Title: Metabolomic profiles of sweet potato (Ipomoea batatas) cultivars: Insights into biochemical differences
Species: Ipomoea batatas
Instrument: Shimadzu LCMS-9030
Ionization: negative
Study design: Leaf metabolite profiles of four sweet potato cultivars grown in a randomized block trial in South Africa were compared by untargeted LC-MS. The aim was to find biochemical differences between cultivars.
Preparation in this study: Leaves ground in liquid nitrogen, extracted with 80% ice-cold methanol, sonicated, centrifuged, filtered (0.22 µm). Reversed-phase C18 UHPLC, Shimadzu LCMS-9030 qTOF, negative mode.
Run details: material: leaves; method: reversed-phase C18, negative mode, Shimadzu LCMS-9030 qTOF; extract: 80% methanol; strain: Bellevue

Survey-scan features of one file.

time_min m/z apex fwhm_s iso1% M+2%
4.14 939.2945 1.2e3 5 - -
4.14 915.2042 1.1e3 3 - -
4.14 943.2931 9.6e2 3 - -
4.14 813.0066 2.5e3 4 - -
4.14 975.2262 1.4e3 4 - -
4.14 971.3990 1.3e3 5 - -
4.14 727.2535 1.3e3 6 - -
4.15 787.2871 3.7e3 3 41 25
4.15 413.2192 1.6e3 4 - -
4.15 942.1867 1.5e3 3 - -
4.15 643.2088 1.1e3 6 - -
4.15 314.0424 9.4e2 5 - -
4.15 893.1839 3.2e3 4 46 32
4.15 373.1873 2.3e3 5 26 -
4.15 666.2988 1.4e3 1 - -
4.15 329.0676 1.3e3 5 - -
4.15 987.2823 1.0e3 3 - -
4.15 625.3081 9.6e2 11 - -
4.15 949.1503 1.8e3 4 - -
4.15 823.5577 1.5e3 4 - -
4.15 659.2505 1.2e3 1 - -
4.15 313.0358 1.1e3 6 - -
4.15 490.1688 9.0e2 5 - -
4.16 621.3083 2.1e3 5 28 -
4.16 603.1779 1.6e3 7 - -
4.16 642.2536 1.1e3 5 - -
4.16 732.2923 9.1e2 4 - -
4.16 271.0246 9.0e2 5 - -
4.16 416.9905 2.3e3 7 - -
4.16 667.3175 2.1e3 6 25 -
4.16 591.2663 1.7e3 3 - -
4.16 638.2916 1.4e3 7 - -
4.16 462.9959 1.1e3 5 - -
4.16 723.3647 1.0e3 6 - -
4.16 531.2741 1.5e3 2 - -
4.16 666.2880 1.5e3 8 - -
4.16 669.2199 1.3e3 5 - -
4.16 625.2395 1.0e3 1 - -
4.17 392.9929 1.6e3 5 29 -
4.17 515.2803 1.2e3 3 - -
